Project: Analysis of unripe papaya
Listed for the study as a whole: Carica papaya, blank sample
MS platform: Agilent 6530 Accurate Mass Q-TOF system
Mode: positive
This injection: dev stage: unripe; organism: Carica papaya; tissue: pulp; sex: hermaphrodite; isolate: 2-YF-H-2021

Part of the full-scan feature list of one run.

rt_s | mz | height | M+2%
2098 | 394.349 | 5.7e3 | -
2102 | 350.323 | 6.2e3 | -
2110 | 256.262 | 9.9e4 | 2
2115 | 398.230 | 3.8e5 | 4
2115 | 456.282 | 2.4e4 | -
2115 | 149.022 | 2.2e4 | -
2115 | 420.211 | 9.6e3 | -
2115 | 436.185 | 7.4e3 | -
2115 | 498.294 | 5.2e3 | -
2116 | 457.285 | 7.6e3 | -
2125 | 610.179 | 5.5e3 | -
2130 | 311.162 | 4.8e3 | -
2134 | 368.423 | 6.4e5 | 3
2138 | 544.453 | 4.5e3 | -
2140 | 179.069 | 2.2e4 | -
2140 | 291.193 | 1.9e4 | -
2141 | 161.058 | 6.1e3 | -
2142 | 282.277 | 5.8e5 | -
2142 | 564.550 | 1.1e4 | -
2143 | 284.284 | 1.2e4 | -
2143 | 563.546 | 2.3e4 | -
2144 | 172.131 | 6.3e3 | -
2155 | 419.313 | 8.4e4 | 5
2163 | 270.277 | 9.2e3 | -
2163 | 239.127 | 4.8e3 | -
2163 | 327.251 | 6.4e3 | -
2164 | 488.391 | 6.5e4 | -
2175 | 408.365 | 4.5e3 | -
2176 | 584.470 | 4.6e3 | -
2181 | 554.172 | 5.3e3 | -
2181 | 371.099 | 4.9e3 | -
2183 | 540.444 | 5.5e3 | -
2187 | 496.417 | 6.6e3 | -
2191 | 244.189 | 8.9e3 | -
2192 | 452.389 | 7.3e3 | 10
2192 | 226.178 | 4.8e4 | -
2192 | 228.194 | 1.9e4 | -
2192 | 444.377 | 1.4e4 | -
2192 | 208.167 | 7.3e3 | -
2192 | 417.365 | 5.6e3 | -
2195 | 408.364 | 7.6e3 | -
2198 | 658.520 | 4.6e3 | -
2198 | 364.339 | 6.9e3 | -
2208 | 417.363 | 7.0e3 | -
2209 | 229.197 | 7.8e3 | -
2209 | 227.180 | 6.9e3 | -
2209 | 244.189 | 3.8e4 | -
2209 | 208.168 | 6.3e3 | -
2210 | 226.178 | 3.6e4 | -
2210 | 444.377 | 1.6e4 | 7
2210 | 228.194 | 5.7e4 | -
2210 | 245.192 | 7.1e3 | -
2211 | 198.183 | 5.2e3 | -
2214 | 452.371 | 9.7e3 | -
2222 | 760.579 | 1.1e4 | -
2242 | 816.650 | 1.8e4 | -
2255 | 721.502 | 9.2e3 | -
2256 | 722.509 | 4.9e3 | -
2257 | 663.450 | 3.7e4 | 13
2257 | 763.514 | 6.7e3 | -
2260 | 284.293 | 2.9e4 | -
2261 | 285.296 | 6.0e3 | -
2270 | 363.251 | 8.9e3 | -
2280 | 310.308 | 1.1e4 | -
2293 | 628.190 | 5.9e3 | -
2294 | 936.656 | 5.0e3 | -
2302 | 343.281 | 4.9e3 | -
2306 | 998.285 | 5.5e3 | -
2306 | 844.683 | 5.5e3 | -
2308 | 336.323 | 4.8e3 | -
2309 | 419.313 | 1.2e4 | -
2319 | 419.313 | 1.2e4 | -
2323 | 1002.279 | 5.4e3 | -
2323 | 688.498 | 4.9e3 | -
2326 | 998.281 | 1.6e4 | 92
2328 | 1001.281 | 9.3e3 | -
2329 | 844.681 | 1.3e4 | -
2331 | 510.413 | 1.3e4 | -
2331 | 845.684 | 6.8e3 | -
2334 | 844.688 | 1.2e4 | -
2341 | 844.680 | 1.2e4 | -
2341 | 419.313 | 1.1e4 | -
2368 | 770.610 | 4.9e3 | -
2383 | 607.286 | 5.1e3 | -
2389 | 371.313 | 1.2e4 | -
2395 | 167.032 | 5.8e3 | -
2396 | 279.157 | 1.3e4 | -
2396 | 393.288 | 1.6e4 | -
2396 | 113.132 | 8.3e3 | -
2396 | 429.237 | 5.5e3 | -
2397 | 391.282 | 4.2e5 | -
2397 | 422.323 | 4.7e3 | -
2397 | 149.022 | 4.5e4 | -
2398 | 449.335 | 6.6e3 | -
2409 | 458.416 | 7.3e3 | -
2409 | 429.380 | 4.7e3 | -
2409 | 427.375 | 9.5e4 | -
2409 | 444.401 | 3.2e4 | -
2411 | 485.427 | 1.4e4 | -
2411 | 445.404 | 9.0e3 | -
2412 | 185.116 | 4.5e3 | -
2417 | 933.768 | 5.6e3 | -
2423 | 702.208 | 5.9e3 | -
2427 | 536.162 | 3.1e4 | -
2427 | 539.160 | 4.6e3 | -
2428 | 537.162 | 1.6e4 | -
2429 | 538.160 | 1.2e4 | -
2445 | 568.453 | 7.1e3 | -
2452 | 675.671 | 7.3e3 | -
2452 | 340.352 | 5.3e3 | -
2452 | 339.342 | 3.9e4 | -
2453 | 228.194 | 4.7e3 | -
2454 | 338.340 | 1.6e5 | -
2457 | 516.422 | 2.5e4 | -
2461 | 447.343 | 4.6e3 | -
2463 | 610.179 | 1.3e4 | -
2464 | 612.178 | 5.8e3 | -
2465 | 611.180 | 7.5e3 | -
2480 | 816.616 | 7.5e3 | -
2481 | 786.594 | 7.9e3 | -
2481 | 784.578 | 5.7e3 | -
2481 | 762.583 | 5.5e3 | -
2482 | 676.449 | 5.3e3 | -
2482 | 758.565 | 3.3e5 | -
2482 | 760.575 | 7.2e4 | -
2484 | 759.568 | 1.4e5 | -
2484 | 650.434 | 4.5e4 | 9
2484 | 636.419 | 4.7e3 | -
2484 | 690.466 | 7.9e3 | 16
2487 | 566.305 | 7.4e3 | -
2487 | 796.520 | 7.5e3 | -
2488 | 716.517 | 5.2e3 | -
2495 | 575.498 | 9.4e3 | -
2497 | 781.549 | 4.5e3 | -
2500 | 780.545 | 9.4e3 | -
2558 | 168.049 | 7.4e3 | -
2559 | 112.006 | 5.2e3 | -
2560 | 110.008 | 2.4e4 | -
2560 | 151.034 | 1.4e4 | -
2561 | 224.988 | 4.7e3 | -
2562 | 223.987 | 1.2e4 | -
2562 | 182.961 | 7.1e3 | -
2562 | 111.009 | 5.1e3 | -
2564 | 127.023 | 1.1e4 | -
2573 | 198.938 | 5.5e3 | -
2576 | 125.985 | 1.2e4 | -
2578 | 143.000 | 6.2e3 | -
2581 | 84.960 | 1.0e4 | -
